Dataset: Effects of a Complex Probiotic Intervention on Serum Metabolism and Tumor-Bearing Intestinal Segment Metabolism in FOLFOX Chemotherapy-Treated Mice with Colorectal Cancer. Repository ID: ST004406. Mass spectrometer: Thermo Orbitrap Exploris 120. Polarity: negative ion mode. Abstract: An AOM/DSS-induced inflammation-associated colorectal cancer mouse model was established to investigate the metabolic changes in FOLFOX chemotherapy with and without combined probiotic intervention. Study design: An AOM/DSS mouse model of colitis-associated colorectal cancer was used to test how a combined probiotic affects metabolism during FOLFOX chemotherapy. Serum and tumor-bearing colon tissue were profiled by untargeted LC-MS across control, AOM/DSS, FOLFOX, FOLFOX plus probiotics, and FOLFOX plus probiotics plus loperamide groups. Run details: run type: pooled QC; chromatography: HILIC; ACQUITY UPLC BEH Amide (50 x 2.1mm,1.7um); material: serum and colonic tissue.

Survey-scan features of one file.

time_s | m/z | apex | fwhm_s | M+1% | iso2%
96 | 874.666 | 3.3e5 | 23 | - | -
96 | 905.599 | 2.5e5 | 12 | 57 | 69
96 | 1013.347 | 2.4e5 | 31 | - | -
96 | 1172.266 | 2.0e5 | 29 | - | -
96 | 905.754 | 1.7e5 | 28 | - | -
96 | 1157.518 | 1.6e5 | 29 | - | -
96 | 921.573 | 1.3e5 | 8 | - | -
96 | 697.992 | 1.2e5 | 5 | - | -
96 | 1030.350 | 8.6e4 | 7 | - | -
97 | 834.631 | 3.8e5 | 11 | - | -
97 | 945.755 | 2.5e5 | 29 | - | -
97 | 1077.016 | 2.2e5 | 9 | - | -
97 | 1159.514 | 1.8e5 | 23 | - | -
97 | 890.506 | 1.8e5 | 17 | - | -
97 | 1105.514 | 1.7e5 | 27 | - | -
97 | 1078.262 | 1.3e5 | 7 | - | -
97 | 94.294 | 1.2e5 | 7 | - | -
97 | 93.959 | 9.2e4 | 5 | - | -
97 | 199.018 | 8.7e4 | 7 | - | -
97 | 146.965 | 8.6e4 | 4 | - | -
98 | 765.334 | 1.5e5 | 31 | - | -
98 | 889.508 | 1.4e5 | 25 | - | -
98 | 211.000 | 9.2e4 | 5 | - | -
98 | 622.662 | 8.3e4 | 7 | - | -
98 | 1103.017 | 1.6e5 | 31 | - | -
98 | 1017.673 | 1.3e5 | 29 | - | -
98 | 730.665 | 1.2e5 | 11 | - | -
98 | 1146.764 | 1.2e5 | 3 | - | -
98 | 947.749 | 1.1e5 | 5 | - | -
98 | 689.554 | 7.9e4 | 5 | - | -
99 | 319.239 | 1.6e5 | 23 | - | -
99 | 878.253 | 1.4e5 | 7 | - | -
99 | 815.581 | 1.2e5 | 6 | - | -
99 | 731.331 | 1.1e5 | 3 | - | -
99 | 1024.511 | 1.0e5 | 7 | - | -
99 | 339.208 | 9.1e4 | 11 | - | -
100 | 933.254 | 1.7e5 | 27 | - | -
100 | 606.326 | 1.2e5 | 5 | - | -
100 | 837.751 | 1.2e5 | 5 | - | -
100 | 1172.765 | 1.7e5 | 29 | - | -
100 | 1020.005 | 1.4e5 | 27 | - | -
100 | 764.668 | 8.5e4 | 5 | - | -
101 | 222.025 | 5.9e5 | 3 | - | -
101 | 947.003 | 4.7e5 | 30 | - | -
101 | 89.969 | 3.1e5 | 32 | - | -
101 | 731.997 | 2.3e5 | 29 | - | -
101 | 918.505 | 2.3e5 | 29 | 98 | -
101 | 1052.512 | 1.8e5 | 30 | - | -
102 | 172.097 | 1.9e6 | 4 | - | -
102 | 128.035 | 1.8e6 | 15 | - | -
102 | 202.107 | 1.6e6 | 3 | - | -
102 | 71.013 | 1.4e6 | 3 | - | -
102 | 579.388 | 1.2e6 | 2 | - | -
102 | 81.948 | 1.2e6 | 4 | - | -
102 | 273.169 | 9.0e5 | 3 | - | -
102 | 70.946 | 6.4e5 | 31 | - | -
102 | 149.045 | 6.2e5 | 3 | - | -
102 | 72.943 | 4.0e5 | 23 | - | -
102 | 137.035 | 3.7e5 | 3 | - | -
102 | 159.029 | 3.1e5 | 13 | - | -
102 | 876.001 | 2.0e5 | 3 | - | -
102 | 1052.343 | 2.0e5 | 31 | 253 | -
102 | 108.901 | 2.1e6 | 3 | - | -
102 | 819.612 | 1.9e6 | 3 | 59 | -
102 | 228.042 | 1.9e6 | 3 | - | -
102 | 791.579 | 1.8e6 | 3 | - | -
102 | 259.012 | 1.6e6 | 2 | - | -
102 | 110.898 | 1.4e6 | 3 | - | -
102 | 821.623 | 1.2e6 | 3 | 46 | 35
102 | 817.595 | 8.6e5 | 3 | 74 | -
102 | 74.024 | 8.1e5 | 3 | - | -
102 | 789.566 | 7.9e5 | 3 | - | -
102 | 655.422 | 7.6e5 | 3 | - | -
102 | 443.255 | 7.6e5 | 3 | - | -
102 | 792.529 | 6.4e5 | 4 | - | -
102 | 209.031 | 6.1e5 | 2 | - | -
102 | 303.011 | 5.5e5 | 5 | - | -
102 | 163.839 | 4.9e5 | 3 | - | -
102 | 137.986 | 4.5e5 | 4 | - | -
102 | 835.634 | 4.3e5 | 4 | - | -
102 | 116.035 | 3.2e5 | 15 | - | -
102 | 317.224 | 3.1e5 | 23 | - | -
102 | 309.205 | 3.0e5 | 8 | - | -
102 | 105.019 | 2.9e5 | 16 | - | -
102 | 315.208 | 2.6e5 | 23 | - | -
102 | 291.208 | 1.5e5 | 25 | - | -
103 | 761.535 | 2.0e6 | 3 | 78 | -
103 | 82.170 | 1.8e6 | 5 | - | -
103 | 779.579 | 1.2e6 | 4 | 59 | -
103 | 947.572 | 1.1e6 | 2 | - | -
103 | 85.063 | 1.0e6 | 3 | - | -
103 | 250.107 | 9.1e5 | 3 | - | -
103 | 296.098 | 8.6e5 | 4 | - | -
103 | 839.495 | 8.1e5 | 4 | 35 | 70
103 | 617.269 | 8.1e5 | 11 | - | -
103 | 332.075 | 7.8e5 | 3 | - | -
103 | 833.628 | 7.2e5 | 3 | - | -
103 | 790.568 | 7.0e5 | 4 | - | -
103 | 129.055 | 5.7e5 | 17 | - | -
103 | 715.575 | 5.6e5 | 7 | - | -
103 | 287.089 | 5.1e5 | 3 | - | -
103 | 154.947 | 5.1e5 | 4 | - | -
103 | 85.174 | 4.4e5 | 3 | - | -
103 | 777.565 | 4.1e5 | 4 | - | -
103 | 749.533 | 4.1e5 | 3 | - | -
103 | 276.074 | 4.0e5 | 3 | - | -
103 | 849.430 | 3.7e5 | 4 | - | -
103 | 99.045 | 3.4e5 | 3 | - | -
103 | 157.061 | 3.3e5 | 6 | - | -
103 | 163.039 | 3.1e5 | 5 | - | -
103 | 135.894 | 2.9e5 | 5 | - | -
103 | 586.362 | 2.8e5 | 3 | - | -
103 | 807.611 | 2.8e5 | 5 | - | -
103 | 885.545 | 2.7e5 | 3 | - | -
103 | 142.050 | 2.6e5 | 15 | - | -
103 | 145.050 | 2.6e5 | 14 | - | -
103 | 85.285 | 2.5e5 | 3 | - | -
103 | 208.027 | 2.4e5 | 13 | - | -
103 | 228.008 | 2.4e5 | 7 | - | -
103 | 164.838 | 2.2e5 | 3 | - | -
103 | 299.185 | 2.2e5 | 5 | - | -
103 | 112.895 | 1.9e5 | 4 | - | -
103 | 593.271 | 1.9e5 | 11 | - | -
103 | 82.393 | 1.8e5 | 4 | - | -
104 | 226.995 | 1.4e6 | 7 | - | -
104 | 395.098 | 1.2e6 | 3 | - | -
104 | 228.027 | 1.2e6 | 6 | - | -
104 | 215.032 | 1.2e6 | 8 | - | -
104 | 823.521 | 1.1e6 | 4 | 40 | 55
104 | 191.019 | 1.0e6 | 11 | - | -
104 | 283.985 | 9.7e5 | 3 | - | -
104 | 122.975 | 8.5e5 | 8 | - | -
104 | 311.221 | 8.2e5 | 5 | - | -
104 | 373.149 | 8.2e5 | 3 | - | -
104 | 119.946 | 7.5e5 | 4 | - | -
104 | 185.021 | 7.4e5 | 10 | - | -
104 | 883.615 | 7.4e5 | 4 | - | -
104 | 82.282 | 7.1e5 | 6 | - | -
104 | 116.928 | 6.7e5 | 15 | - | -
104 | 136.891 | 6.4e5 | 12 | - | -
104 | 226.011 | 6.3e5 | 6 | - | -
104 | 75.008 | 6.1e5 | 11 | - | -
104 | 165.018 | 5.6e5 | 4 | - | -
104 | 227.043 | 5.6e5 | 8 | - | -
104 | 871.421 | 5.6e5 | 3 | - | -
104 | 838.482 | 5.5e5 | 5 | - | -
104 | 279.134 | 5.2e5 | 3 | - | -
104 | 81.724 | 4.6e5 | 5 | - | -
104 | 228.992 | 4.5e5 | 4 | - | -
104 | 217.029 | 4.5e5 | 8 | - | -
104 | 869.422 | 4.0e5 | 4 | - | -
104 | 855.450 | 3.8e5 | 3 | - | -
104 | 244.081 | 3.6e5 | 10 | - | -
104 | 200.032 | 3.1e5 | 9 | - | -
104 | 205.028 | 2.8e5 | 19 | - | -
104 | 853.451 | 2.7e5 | 5 | - | -
104 | 336.175 | 2.6e5 | 3 | - | -
104 | 151.947 | 2.6e5 | 12 | - | -
104 | 112.015 | 2.6e5 | 13 | - | -
104 | 229.040 | 2.6e5 | 3 | - | -
104 | 231.026 | 2.4e5 | 8 | - | -
104 | 499.245 | 2.4e5 | 12 | - | -
104 | 115.003 | 2.2e5 | 7 | - | -
104 | 659.054 | 2.1e5 | 30 | - | -
104 | 195.032 | 2.0e5 | 3 | - | -
104 | 184.385 | 2.0e5 | 5 | - | -
104 | 211.000 | 1.9e5 | 9 | - | -
104 | 329.151 | 1.8e5 | 27 | - | -
104 | 323.221 | 1.7e5 | 5 | - | -
104 | 212.001 | 1.6e5 | 3 | - | -
104 | 275.102 | 8.8e5 | 3 | - | -
104 | 605.297 | 8.8e5 | 5 | - | -
104 | 163.060 | 7.7e5 | 7 | - | -
104 | 822.507 | 7.1e5 | 5 | - | -
104 | 84.950 | 5.4e5 | 6 | - | -
104 | 345.169 | 5.4e5 | 3 | - | -
104 | 99.008 | 4.7e5 | 11 | - | -
104 | 660.257 | 4.7e5 | 7 | - | -
104 | 496.245 | 4.3e5 | 13 | - | -
104 | 230.024 | 4.2e5 | 7 | - | -
104 | 381.145 | 4.1e5 | 3 | - | -
104 | 793.476 | 3.6e5 | 5 | - | -
104 | 923.590 | 3.4e5 | 5 | - | -
104 | 369.226 | 3.4e5 | 7 | - | -
104 | 283.066 | 3.4e5 | 21 | - | -
104 | 778.569 | 3.4e5 | 5 | - | -
104 | 676.232 | 3.2e5 | 6 | - | -
104 | 469.098 | 3.0e5 | 5 | - | -
104 | 198.016 | 2.8e5 | 7 | - | -
104 | 869.670 | 2.6e5 | 5 | - | -
104 | 538.292 | 2.4e5 | 4 | - | -
104 | 895.576 | 2.2e5 | 4 | - | -
104 | 119.975 | 2.0e5 | 12 | - | -
104 | 154.036 | 2.0e5 | 11 | - | -
105 | 787.593 | 1.0e6 | 4 | 53 | -
105 | 737.621 | 9.0e5 | 6 | - | -
105 | 223.074 | 7.2e5 | 3 | - | -
105 | 415.159 | 6.9e5 | 3 | - | -
105 | 335.100 | 4.4e5 | 4 | - | -
105 | 123.901 | 4.3e5 | 22 | - | -
